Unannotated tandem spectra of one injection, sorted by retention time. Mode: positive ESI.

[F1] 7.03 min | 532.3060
M/Z	490.245	184.075	264.045	143.016	273.128	375.206	74.063	158.100	241.141	325.098
Height	100	12	12	9	9	9	6	6	6	6

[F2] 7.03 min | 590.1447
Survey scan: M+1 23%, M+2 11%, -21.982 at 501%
M/Z	590.141	572.125	461.093	443.076	428.016	532.303	427.025	299.029	362.060	515.123
Height	100	39	24	12	10	6	5	3	3	3

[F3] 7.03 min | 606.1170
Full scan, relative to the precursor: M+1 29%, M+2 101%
M/Z	606.117	403.195	590.145	588.098	477.150	572.139	461.099	531.153	163.171	202.075
Height	100	35	33	31	14	11	8	8	5	5

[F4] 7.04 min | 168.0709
M/Z	95.064	67.058	94.064	96.042	41.041	42.023	44.950	66.931	68.052	73.022
Height	100	67	67	67	33	33	33	33	33	33

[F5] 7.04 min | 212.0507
M/Z	44.050	123.981	90.055	122.999	87.057	114.072	43.031	45.033	95.066	98.000
Height	100	57	26	22	13	13	9	9	9	9

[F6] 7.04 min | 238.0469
M/Z	121.001	102.985	86.010	174.029	184.009	74.990	58.994	74.007	114.005	125.076
Height	100	97	76	75	60	48	36	36	36	36

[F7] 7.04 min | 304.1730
M/Z	84.047	175.124	70.067	304.169	123.058	116.076	158.096	56.052	102.058	130.090
Height	100	63	39	37	27	21	21	16	16	16

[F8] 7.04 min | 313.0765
M/Z	156.028	198.040	70.067	175.124	213.126	227.111	71.050	83.058	85.035	86.058
Height	100	75	50	50	50	50	25	25	25	25

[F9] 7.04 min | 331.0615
M/Z	98.987	128.006	207.054	225.055	269.056	123.061	124.007	181.075	195.057	209.100
Height	100	85	85	85	68	51	51	51	51	51

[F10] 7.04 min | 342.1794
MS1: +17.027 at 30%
M/Z	97.031	70.067	245.122	113.036
Height	100	7	7	6

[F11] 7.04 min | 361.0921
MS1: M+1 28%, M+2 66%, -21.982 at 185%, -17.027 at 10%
M/Z	296.093	97.030	278.086	136.069	167.049	195.079	245.122	251.070	152.036	279.071
Height	100	63	27	25	20	20	20	20	15	15

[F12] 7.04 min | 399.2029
M/Z	250.100	136.064	97.033	100.077	70.067	102.060	302.153	399.204	122.074	227.117
Height	100	61	53	27	21	21	21	21	16	16

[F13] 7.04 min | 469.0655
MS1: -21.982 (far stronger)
M/Z	346.049	134.034	136.070	137.067	235.009	237.060	112.052	250.100	97.035	119.018
Height	100	25	14	14	14	14	11	11	7	7

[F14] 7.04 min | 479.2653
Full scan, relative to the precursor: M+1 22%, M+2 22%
M/Z	479.261	276.179	364.162	259.158	359.210	175.128	204.096	346.052	97.027	126.061
Height	100	65	9	7	7	5	5	5	4	4

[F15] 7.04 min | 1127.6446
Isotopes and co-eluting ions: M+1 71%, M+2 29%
M/Z	1127.637	479.264	276.177	477.690	911.567	78.890	79.894	80.105	93.122	157.875
Height	100	10	5	5	5	2	2	2	2	2

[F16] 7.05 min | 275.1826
M/Z	84.084	129.108	83.063	130.092	257.175	258.150	99.061	101.076	142.038	147.124
Height	100	89	62	41	41	31	21	21	21	21

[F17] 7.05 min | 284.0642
M/Z	98.064	126.057	110.079	83.062	136.074	152.060	168.074	206.028	207.121	236.029
Height	100	80	60	40	40	40	40	40	40	40

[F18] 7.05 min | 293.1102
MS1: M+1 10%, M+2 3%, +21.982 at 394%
M/Z	132.069	160.066	114.056	88.044	74.062	86.062	104.074	60.047	102.059	56.051
Height	100	41	16	10	8	7	4	3	3	3

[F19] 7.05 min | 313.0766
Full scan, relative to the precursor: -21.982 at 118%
M/Z	156.032	114.054	132.075	160.067	198.038	149.027	70.063	91.064	97.059	110.073
Height	100	75	75	75	75	50	25	25	25	25

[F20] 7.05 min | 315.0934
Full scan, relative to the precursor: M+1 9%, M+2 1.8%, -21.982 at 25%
M/Z	315.092	182.050	257.085	70.068	97.033	154.018	239.068	110.026	114.056	137.103
Height	100	25	12	9	5	3	3	2	2	2

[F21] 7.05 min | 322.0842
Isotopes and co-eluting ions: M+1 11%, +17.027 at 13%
M/Z	155.086	181.068	315.087	256.106	109.077	130.051	84.047	153.071	156.090	182.075
Height	100	78	15	14	12	9	9	7	7	7

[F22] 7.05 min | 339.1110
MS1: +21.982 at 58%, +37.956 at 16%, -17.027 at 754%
M/Z	181.068	155.086	256.101	182.075	131.049	156.092	109.079	257.108	153.069	239.098
Height	100	61	24	18	11	8	6	6	6	5

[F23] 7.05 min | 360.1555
M/Z	181.066	155.086	70.065	109.033	185.093	245.120	256.104	163.065	81.038	135.059
Height	100	49	42	34	27	27	27	20	14	14

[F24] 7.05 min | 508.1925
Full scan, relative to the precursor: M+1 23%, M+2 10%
M/Z	173.098	156.071	344.105	233.061	361.133	179.054	184.064	308.111	343.120	508.193
Height	100	36	26	23	21	18	13	13	11	11

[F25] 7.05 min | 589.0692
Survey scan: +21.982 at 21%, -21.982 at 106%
M/Z	427.010	173.101	286.154	329.023	276.163	314.144	72.084	240.145	249.050	258.157
Height	100	8	8	8	6	6	5	5	5	5

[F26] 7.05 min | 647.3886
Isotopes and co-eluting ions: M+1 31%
M/Z	647.381	444.305	589.312	427.002	129.106	329.232	244.173	186.073	223.128	226.127
Height	100	44	36	14	11	11	6	3	3	3

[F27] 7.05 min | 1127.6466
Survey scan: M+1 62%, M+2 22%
M/Z	1127.647	647.396	444.299	329.237	1124.162	54.042	218.764	225.137	231.867	303.733
Height	100	5	5	2	2	1	1	1	1	1

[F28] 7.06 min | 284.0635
M/Z	126.057	108.048	110.076	84.083	98.064	109.029	152.060	194.052	206.024	210.092
Height	100	82	43	29	29	29	29	29	29	29

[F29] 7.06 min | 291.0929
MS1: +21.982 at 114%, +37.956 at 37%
M/Z	88.041	134.050	130.053	116.039	74.025	70.031	110.079	84.087	157.066	158.047
Height	100	18	17	12	12	7	7	5	5	5

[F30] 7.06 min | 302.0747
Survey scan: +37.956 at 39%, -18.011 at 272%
M/Z	206.028	126.057	108.048	150.058	168.070	138.061	84.047	98.060	88.044	109.035
Height	100	84	44	37	30	26	25	18	17	13

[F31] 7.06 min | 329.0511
M/Z	98.987	70.068	80.974	112.089	153.067	174.994	195.083	197.108	232.148	270.117
Height	100	24	12	12	12	12	12	12	12	12

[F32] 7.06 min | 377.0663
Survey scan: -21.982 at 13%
M/Z	98.985	312.085	330.181	70.063	84.084	88.038	118.083	129.103	130.104	136.047
Height	100	100	100	50	50	50	50	50	50	50

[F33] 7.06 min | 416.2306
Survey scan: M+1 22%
M/Z	301.196	204.142	70.065	185.103	129.103	147.115	71.084	283.183	353.202	398.222
Height	100	42	19	15	12	12	9	9	9	9

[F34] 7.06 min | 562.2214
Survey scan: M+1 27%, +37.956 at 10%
M/Z	204.094	126.060	133.061	301.196	359.138	408.240	70.067	215.115	234.916	324.081
Height	100	26	20	20	20	20	13	13	13	13

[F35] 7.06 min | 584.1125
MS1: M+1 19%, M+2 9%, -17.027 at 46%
M/Z	97.030	405.026	307.043	274.985	292.989	227.084	177.000	231.055	243.111	350.008
Height	100	67	11	11	10	6	4	4	4	4

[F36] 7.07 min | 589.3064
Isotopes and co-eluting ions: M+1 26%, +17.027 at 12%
M/Z	589.312	427.007	405.029	276.172	97.031	258.152	314.154	72.084	249.061	286.142
Height	100	44	12	9	7	7	7	5	5	5

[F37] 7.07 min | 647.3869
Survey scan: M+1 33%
M/Z	647.389	444.305	129.104	329.232	589.309	244.173	200.934	324.060	427.002	532.323
Height	100	54	26	20	15	8	5	5	5	5

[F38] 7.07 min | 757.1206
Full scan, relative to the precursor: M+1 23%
M/Z	757.126	604.043	348.084	508.029	622.057	136.064	232.094	250.103	410.045	647.403
Height	100	40	21	15	15	12	12	12	12	12

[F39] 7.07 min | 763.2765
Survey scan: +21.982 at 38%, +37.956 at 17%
M/Z	763.287	757.122	757.443	327.126	508.019	585.229	604.036	622.046	688.234	745.251
Height	100	35	21	14	14	14	14	14	14	14

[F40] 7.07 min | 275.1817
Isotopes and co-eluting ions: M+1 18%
M/Z	129.108	84.048	257.169	130.093	83.063	101.075	157.108	58.998	85.067	111.100
Height	100	96	50	40	30	30	30	20	20	20

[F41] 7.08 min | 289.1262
M/Z	57.046	170.097	70.068	84.046	85.043	124.091	112.092	150.069	158.096	175.121
Height	100	100	80	80	80	80	60	60	60	60

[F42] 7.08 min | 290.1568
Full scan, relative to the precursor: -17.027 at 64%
M/Z	70.064	175.125	85.042	114.056	116.074	124.078	60.056	88.045	158.102	171.105
Height	100	100	75	75	75	75	50	50	50	50

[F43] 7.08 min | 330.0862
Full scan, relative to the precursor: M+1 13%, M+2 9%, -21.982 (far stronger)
M/Z	285.062	330.084	201.036	313.052	98.024	237.047	255.050	256.032	312.083	70.068
Height	100	63	32	23	17	17	17	17	17	11

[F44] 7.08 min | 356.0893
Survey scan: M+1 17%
M/Z	287.905	76.043	181.036	342.930	70.066	84.048	124.011	130.055	235.052	281.061
Height	100	80	60	60	40	40	40	40	40	40

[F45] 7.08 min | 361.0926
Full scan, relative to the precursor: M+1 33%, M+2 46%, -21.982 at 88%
M/Z	296.098	278.091	167.050	315.144	152.041	251.075	279.072	195.079	203.050	70.066
Height	100	51	42	30	24	24	24	18	18	12

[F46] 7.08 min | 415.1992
M/Z	70.066	152.038	226.126	296.106	318.150	86.056	97.037	110.076	112.098	123.055
Height	100	100	100	100	100	50	50	50	50	50

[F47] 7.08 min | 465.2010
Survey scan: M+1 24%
M/Z	262.110	126.058	245.090	247.100	350.145	110.075	118.091	130.090	148.070	185.061
Height	100	75	75	75	75	50	50	50	50	50

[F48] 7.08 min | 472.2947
M/Z	129.109	472.288	197.136	148.068	160.840	276.175	344.191	455.231	66.978	70.070
Height	100	99	75	50	50	50	50	50	25	25

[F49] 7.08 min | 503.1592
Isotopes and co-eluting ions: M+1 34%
M/Z	503.163	300.160	203.106	130.093	278.159	344.191	348.082	383.126	52.964	70.071
Height	100	95	33	16	16	16	16	16	8	8

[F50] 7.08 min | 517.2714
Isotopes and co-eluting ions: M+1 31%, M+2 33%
M/Z	314.187	517.270	348.087	217.130	136.067	215.142	129.105	138.060	195.122	370.114
Height	100	43	23	21	17	13	8	8	8	8

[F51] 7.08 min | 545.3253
M/Z	545.327	276.152	458.292	517.273	84.048	195.120	314.180	486.274	527.332	528.310
Height	100	10	10	10	6	6	6	6	6	6

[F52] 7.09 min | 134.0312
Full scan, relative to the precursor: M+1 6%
M/Z	74.026	70.030	43.020	46.031	88.045	64.929	44.052	78.010	85.010	89.070
Height	100	67	41	28	17	11	6	6	6	6

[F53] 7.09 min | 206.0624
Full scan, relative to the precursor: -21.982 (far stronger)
M/Z	74.026	86.098	150.071	82.999	111.006	189.074	54.022	57.073	70.029	71.921
Height	100	60	60	40	40	40	20	20	20	20

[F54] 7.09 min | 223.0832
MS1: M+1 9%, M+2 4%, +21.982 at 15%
M/Z	88.024	134.031	56.050
Height	100	22	7

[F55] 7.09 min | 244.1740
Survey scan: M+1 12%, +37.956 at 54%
M/Z	88.025	84.084	134.032	70.066	113.075	56.967	60.043	90.040	101.015	127.093
Height	100	21	17	15	7	4	4	4	4	4

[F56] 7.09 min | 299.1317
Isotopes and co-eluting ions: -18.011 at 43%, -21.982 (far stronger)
M/Z	84.082	70.067	130.092	195.128	236.101	240.123	43.914	56.047	119.078	131.099
Height	100	40	40	40	40	40	20	20	20	20

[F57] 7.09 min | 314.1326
M/Z	182.087	97.054	84.081	86.039	88.042	70.063	72.084	82.895	108.134	110.078
Height	100	80	32	32	32	16	16	16	16	16

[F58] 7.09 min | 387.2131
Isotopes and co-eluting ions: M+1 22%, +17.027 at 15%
M/Z	387.214	70.066	254.171	272.182	231.109	157.112	253.189	112.091	175.132	182.087
Height	100	64	64	64	51	38	38	25	25	25

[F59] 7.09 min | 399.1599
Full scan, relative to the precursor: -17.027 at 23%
M/Z	250.103	136.066	102.058	97.031	100.077	56.052	69.033	70.068	264.100	298.119
Height	100	66	37	20	12	8	8	8	8	8

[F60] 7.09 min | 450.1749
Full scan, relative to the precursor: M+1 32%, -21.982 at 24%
M/Z	331.112	136.066	142.053	177.036	250.103	148.065	190.102	227.126	234.155	244.151
Height	100	47	11	11	11	7	7	7	7	7

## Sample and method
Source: Homo sapiens
MS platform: ABI Sciex 6600 TripleTOF
Material: breast cancer cells
Genotype: YEATS5 knockdown
Strain: MCF-7
Sample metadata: sample source: MCF-7 cell; chromatography: Reversed phase; ACQUITY UPLC BEH Amide (100 x 2.1mm,1.7um)
Project: Untargeted metabolomic profile in control and YEATS4 knockdown MCF-7 cells
Repository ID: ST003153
